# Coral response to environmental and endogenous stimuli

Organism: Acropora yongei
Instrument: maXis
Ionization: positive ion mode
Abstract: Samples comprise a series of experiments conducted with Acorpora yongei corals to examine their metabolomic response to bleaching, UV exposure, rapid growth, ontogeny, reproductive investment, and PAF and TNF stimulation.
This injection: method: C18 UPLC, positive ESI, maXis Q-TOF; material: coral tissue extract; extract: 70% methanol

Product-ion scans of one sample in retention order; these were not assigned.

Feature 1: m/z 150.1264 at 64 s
# m/z | intensità
108.080 | 12
108.990 | 9
116.933 | 7
120.007 | 8
120.082 | 16
121.090 | 9
134.096 | 60
134.938 | 11
135.104 | 100
136.106 | 16

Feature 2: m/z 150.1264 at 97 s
# m/z | intensità
105.054 | 17
106.066 | 21
107.075 | 33
115.059 | 17
117.062 | 14
120.083 | 29
122.080 | 15
132.059 | 16
134.096 | 92
135.104 | 100

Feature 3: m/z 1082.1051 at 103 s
# m/z | intensità
144.081 | 71
145.081 | 15
157.085 | 20
158.088 | 15
161.106 | 100
161.133 | 17
162.115 | 19
194.941 | 15
463.367 | 18
819.734 | 15

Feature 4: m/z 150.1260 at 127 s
# m/z | intensità
104.010 | 14
110.973 | 14
120.080 | 32
124.971 | 17
132.077 | 14
133.088 | 14
134.096 | 100
135.104 | 96
136.108 | 34
150.129 | 41

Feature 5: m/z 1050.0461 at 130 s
# m/z | intensità
127.070 | 9
129.052 | 100
130.052 | 7
130.077 | 10
299.171 | 11
306.068 | 6
413.273 | 11
824.745 | 8
944.003 | 8
983.927 | 7

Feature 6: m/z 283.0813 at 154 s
# m/z | intensità
109.104 | 17
123.116 | 23
129.968 | 18
136.061 | 100
142.069 | 18
146.993 | 18
171.149 | 19
173.042 | 16
203.063 | 18
265.104 | 16

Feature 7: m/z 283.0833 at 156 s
# m/z | intensità
100.991 | 11
103.058 | 9
128.985 | 11
136.062 | 100
148.990 | 10
153.195 | 12
215.058 | 10
244.918 | 9
247.181 | 10
253.894 | 9

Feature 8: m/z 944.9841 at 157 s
# m/z | intensità
73.979 | 31
325.106 | 30
383.944 | 27
528.981 | 30
631.747 | 30
697.901 | 15
744.662 | 30
882.913 | 25
938.221 | 31
944.989 | 100

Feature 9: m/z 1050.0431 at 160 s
# m/z | intensità
129.052 | 100
130.052 | 9
130.161 | 11
131.055 | 7
239.091 | 8
439.276 | 9
500.510 | 10
752.628 | 11
944.008 | 9
945.017 | 7

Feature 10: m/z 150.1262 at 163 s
# m/z | intensità
104.049 | 9
115.055 | 9
116.933 | 11
120.080 | 32
122.102 | 8
134.097 | 83
135.103 | 100
136.105 | 23
137.108 | 8
150.128 | 19

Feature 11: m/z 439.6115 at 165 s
# m/z | intensità
136.062 | 100
171.115 | 20
184.073 | 50
216.086 | 32
226.153 | 32
265.078 | 16
332.058 | 18
357.429 | 16
364.082 | 18
382.915 | 20

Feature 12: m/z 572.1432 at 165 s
# m/z | intensità
129.101 | 20
136.061 | 35
152.055 | 100
153.058 | 24
207.076 | 42
323.072 | 29
345.169 | 18
363.235 | 20
413.804 | 18
424.396 | 19

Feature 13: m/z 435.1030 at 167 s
# m/z | intensità
112.049 | 11
136.062 | 100
137.063 | 17
216.090 | 18
301.099 | 11
309.216 | 12
380.200 | 15
388.072 | 11
399.489 | 12
433.243 | 11

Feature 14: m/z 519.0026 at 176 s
# m/z | intensità
136.076 | 27
350.134 | 28
442.485 | 35
451.495 | 100
468.243 | 27
480.964 | 27
498.497 | 63
499.000 | 36
507.499 | 59
508.003 | 39

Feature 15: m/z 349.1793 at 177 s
# m/z | intensità
125.003 | 18
129.103 | 27
164.115 | 19
205.007 | 18
207.941 | 16
236.899 | 17
251.108 | 17
335.163 | 17
336.108 | 19
349.182 | 100

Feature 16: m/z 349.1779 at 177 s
# m/z | intensità
138.124 | 14
154.942 | 17
170.055 | 15
178.041 | 19
183.041 | 14
198.085 | 17
271.021 | 15
289.100 | 17
298.164 | 15
349.180 | 100

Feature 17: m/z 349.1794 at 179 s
# m/z | intensità
98.986 | 10
132.082 | 10
148.951 | 9
151.011 | 11
164.031 | 9
179.905 | 9
185.110 | 9
186.053 | 9
288.948 | 10
349.182 | 100

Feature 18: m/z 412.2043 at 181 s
# m/z | intensità
125.000 | 20
176.050 | 17
179.134 | 15
184.074 | 100
184.101 | 15
185.075 | 21
195.050 | 14
273.915 | 14
316.946 | 16
395.720 | 16

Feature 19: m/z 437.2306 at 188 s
# m/z | intensità
121.038 | 16
140.084 | 15
146.061 | 15
235.120 | 13
285.067 | 15
318.120 | 14
331.221 | 17
364.124 | 15
422.096 | 14
437.235 | 100

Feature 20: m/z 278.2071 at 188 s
# m/z | intensità
120.078 | 13
135.068 | 15
146.928 | 13
150.132 | 13
151.063 | 100
166.085 | 71
212.935 | 13
220.063 | 13
267.101 | 15
268.880 | 14

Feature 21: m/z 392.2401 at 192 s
# m/z | intensità
116.071 | 49
149.021 | 35
205.135 | 39
233.129 | 31
243.139 | 36
255.142 | 32
298.182 | 59
320.716 | 64
326.696 | 45
343.718 | 100

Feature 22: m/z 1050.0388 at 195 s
# m/z | intensità
129.052 | 100
130.062 | 19
131.039 | 8
279.028 | 6
694.803 | 6
752.923 | 9
921.998 | 7
943.976 | 9
943.992 | 14
1009.911 | 6

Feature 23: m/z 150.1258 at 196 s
# m/z | intensità
93.072 | 7
94.065 | 9
103.056 | 7
104.052 | 8
118.069 | 7
120.082 | 33
134.096 | 100
135.104 | 98
136.106 | 16
150.128 | 26

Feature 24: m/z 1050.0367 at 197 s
# m/z | intensità
49.974 | 9
129.050 | 100
130.059 | 14
139.912 | 7
210.111 | 12
239.089 | 7
365.100 | 9
423.921 | 7
653.038 | 9
943.973 | 17

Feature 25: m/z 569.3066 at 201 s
# m/z | intensità
128.988 | 15
228.133 | 11
240.127 | 12
281.163 | 11
330.136 | 10
344.149 | 14
387.355 | 10
414.099 | 12
513.253 | 11
569.313 | 100

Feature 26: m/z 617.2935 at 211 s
# m/z | intensità
129.141 | 16
159.090 | 32
487.724 | 16
507.189 | 17
507.761 | 22
508.277 | 22
529.273 | 16
601.246 | 17
608.787 | 22
617.299 | 100

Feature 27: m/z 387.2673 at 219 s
# m/z | intensità
120.083 | 4
121.100 | 5
178.119 | 37
179.123 | 4
183.165 | 5
196.127 | 5
205.130 | 100
206.134 | 21
254.065 | 4
286.864 | 4

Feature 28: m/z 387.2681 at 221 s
# m/z | intensità
130.082 | 15
142.932 | 15
147.123 | 19
152.104 | 17
175.045 | 20
178.119 | 26
204.953 | 16
205.130 | 100
206.133 | 35
316.142 | 18

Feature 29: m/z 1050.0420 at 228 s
# m/z | intensità
129.051 | 100
129.074 | 10
130.056 | 9
134.996 | 8
265.114 | 8
287.181 | 10
346.246 | 10
617.760 | 8
907.702 | 8
927.190 | 9

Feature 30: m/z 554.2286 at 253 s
# m/z | intensità
137.060 | 43
137.097 | 23
231.172 | 29
249.181 | 36
260.057 | 21
277.178 | 100
278.188 | 21
279.188 | 30
369.225 | 21
444.170 | 23

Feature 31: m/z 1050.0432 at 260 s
# m/z | intensità
129.052 | 100
130.057 | 13
211.052 | 16
215.140 | 13
797.311 | 12
801.824 | 14
803.803 | 12
839.696 | 12
899.871 | 14
934.830 | 15

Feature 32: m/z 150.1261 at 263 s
# m/z | intensità
91.055 | 4
106.065 | 6
108.085 | 4
120.081 | 21
121.086 | 5
122.097 | 4
134.096 | 41
135.104 | 100
136.107 | 9
150.127 | 8

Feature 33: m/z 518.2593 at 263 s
# m/z | intensità
128.040 | 37
149.097 | 23
170.964 | 25
193.078 | 27
202.063 | 57
263.170 | 29
339.979 | 22
444.228 | 29
472.261 | 24
518.262 | 100

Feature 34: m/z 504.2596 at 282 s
# m/z | intensità
109.105 | 7
141.030 | 7
223.102 | 6
312.279 | 7
330.165 | 6
380.873 | 6
479.263 | 6
486.257 | 9
487.259 | 8
504.262 | 100

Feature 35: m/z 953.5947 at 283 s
# m/z | intensità
107.970 | 16
147.003 | 14
327.174 | 14
484.090 | 18
488.296 | 100
488.362 | 15
489.307 | 37
504.243 | 15
565.262 | 15
748.665 | 15

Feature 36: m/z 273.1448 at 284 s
# m/z | intensità
107.088 | 79
113.988 | 86
127.033 | 75
167.081 | 80
210.102 | 59
213.098 | 75
222.135 | 81
232.110 | 97
244.129 | 100
253.129 | 79

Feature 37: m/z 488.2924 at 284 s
# m/z | intensità
186.871 | 5
277.093 | 7
280.153 | 5
292.804 | 4
293.073 | 7
355.247 | 5
413.262 | 12
415.202 | 5
470.290 | 12
488.299 | 100

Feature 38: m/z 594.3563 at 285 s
# m/z | intensità
48.056 | 23
104.109 | 39
132.103 | 65
274.120 | 25
413.242 | 25
558.337 | 38
576.354 | 100
577.352 | 47
578.346 | 22
594.358 | 98

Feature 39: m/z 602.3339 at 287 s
# m/z | intensità
104.105 | 16
173.095 | 15
184.074 | 100
185.082 | 31
248.015 | 15
321.176 | 15
335.871 | 14
367.989 | 16
411.250 | 26
453.467 | 19

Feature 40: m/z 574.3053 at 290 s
# m/z | intensità
121.102 | 10
179.102 | 10
184.074 | 100
219.075 | 11
270.111 | 9
347.183 | 10
365.123 | 9
371.218 | 9
385.161 | 10
391.247 | 10

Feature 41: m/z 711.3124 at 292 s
# m/z | intensità
146.099 | 86
163.109 | 95
164.065 | 97
218.145 | 82
291.117 | 91
300.920 | 86
350.235 | 83
442.921 | 85
523.913 | 86
573.644 | 100

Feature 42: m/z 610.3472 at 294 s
# m/z | intensità
104.105 | 53
147.114 | 25
283.122 | 24
331.103 | 22
333.115 | 27
346.183 | 28
403.285 | 21
524.291 | 100
525.283 | 46
610.340 | 29

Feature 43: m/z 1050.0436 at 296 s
# m/z | intensità
129.052 | 100
130.052 | 13
201.097 | 17
283.135 | 18
314.164 | 14
361.202 | 17
451.261 | 15
563.787 | 15
655.211 | 14
918.750 | 16

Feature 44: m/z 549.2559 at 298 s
# m/z | intensità
156.041 | 48
169.065 | 42
203.043 | 46
247.986 | 44
303.206 | 50
329.941 | 58
347.180 | 47
400.887 | 45
439.162 | 100
503.217 | 44

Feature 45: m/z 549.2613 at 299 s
# m/z | intensità
137.132 | 10
184.069 | 13
184.958 | 9
185.037 | 16
250.941 | 11
337.668 | 12
387.222 | 13
388.220 | 11
397.130 | 11
549.267 | 100

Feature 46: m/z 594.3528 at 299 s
# m/z | intensità
104.106 | 46
106.113 | 35
132.099 | 59
184.079 | 45
213.104 | 30
241.149 | 30
293.144 | 30
305.070 | 29
429.158 | 33
592.351 | 100

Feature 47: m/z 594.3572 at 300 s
# m/z | intensità
104.108 | 58
132.101 | 30
205.039 | 24
250.938 | 21
260.096 | 22
303.197 | 29
377.228 | 48
576.346 | 44
592.343 | 47
594.357 | 100

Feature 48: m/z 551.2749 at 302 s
# m/z | intensità
233.199 | 6
332.096 | 6
345.129 | 7
359.121 | 6
439.149 | 7
441.172 | 6
442.181 | 6
549.042 | 6
549.266 | 30
551.281 | 100

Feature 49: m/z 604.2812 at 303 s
# m/z | intensità
175.109 | 19
184.071 | 100
186.072 | 25
213.127 | 27
258.103 | 20
280.933 | 19
309.219 | 21
365.157 | 20
401.269 | 19
425.369 | 23

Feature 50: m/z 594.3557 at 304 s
# m/z | intensità
104.107 | 100
132.102 | 25
161.017 | 18
165.121 | 16
313.166 | 21
404.910 | 18
405.294 | 17
416.224 | 37
504.231 | 18
515.424 | 18

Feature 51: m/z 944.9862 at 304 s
# m/z | intensità
136.078 | 61
229.126 | 55
362.921 | 59
441.297 | 74
460.802 | 67
611.819 | 50
622.279 | 52
631.843 | 61
805.926 | 56
944.984 | 100

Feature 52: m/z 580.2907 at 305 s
# m/z | intensità
123.081 | 16
129.056 | 19
146.981 | 17
214.985 | 16
263.913 | 18
397.232 | 100
398.239 | 28
441.261 | 18
470.671 | 20
521.230 | 90

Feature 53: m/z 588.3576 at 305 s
# m/z | intensità
173.019 | 17
180.079 | 17
184.073 | 100
185.072 | 41
209.079 | 19
291.114 | 15
338.198 | 19
353.654 | 15
355.164 | 15
398.444 | 18

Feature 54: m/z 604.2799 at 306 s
# m/z | intensità
125.003 | 17
151.112 | 20
184.072 | 100
185.078 | 18
215.143 | 17
309.210 | 19
327.224 | 17
387.262 | 16
401.282 | 17
403.279 | 16

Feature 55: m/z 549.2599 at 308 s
# m/z | intensità
104.112 | 43
115.959 | 34
222.962 | 26
309.003 | 26
372.365 | 29
384.139 | 26
396.892 | 26
534.339 | 35
547.243 | 100
547.429 | 29

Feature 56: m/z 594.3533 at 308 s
# m/z | intensità
104.108 | 28
124.998 | 16
132.103 | 20
163.072 | 11
217.064 | 11
277.219 | 11
305.208 | 33
417.512 | 10
592.344 | 14
594.361 | 100

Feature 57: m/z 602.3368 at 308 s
# m/z | intensità
139.164 | 11
148.042 | 11
184.072 | 100
254.075 | 12
317.197 | 11
327.228 | 14
377.161 | 15
417.262 | 13
471.017 | 10
485.838 | 10

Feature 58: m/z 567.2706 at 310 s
# m/z | intensità
105.109 | 19
261.111 | 15
275.069 | 16
353.725 | 15
359.256 | 17
439.153 | 26
441.171 | 100
442.173 | 32
443.186 | 25
502.534 | 18

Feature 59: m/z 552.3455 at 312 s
# m/z | intensità
104.107 | 36
132.103 | 39
178.108 | 16
184.071 | 21
306.156 | 14
519.005 | 11
534.343 | 60
535.336 | 17
550.337 | 13
552.354 | 100

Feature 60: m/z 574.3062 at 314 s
# m/z | intensità
171.003 | 10
184.074 | 100
345.043 | 11
363.205 | 10
385.107 | 10
430.961 | 10
448.220 | 14
471.224 | 12
513.236 | 12
571.196 | 10
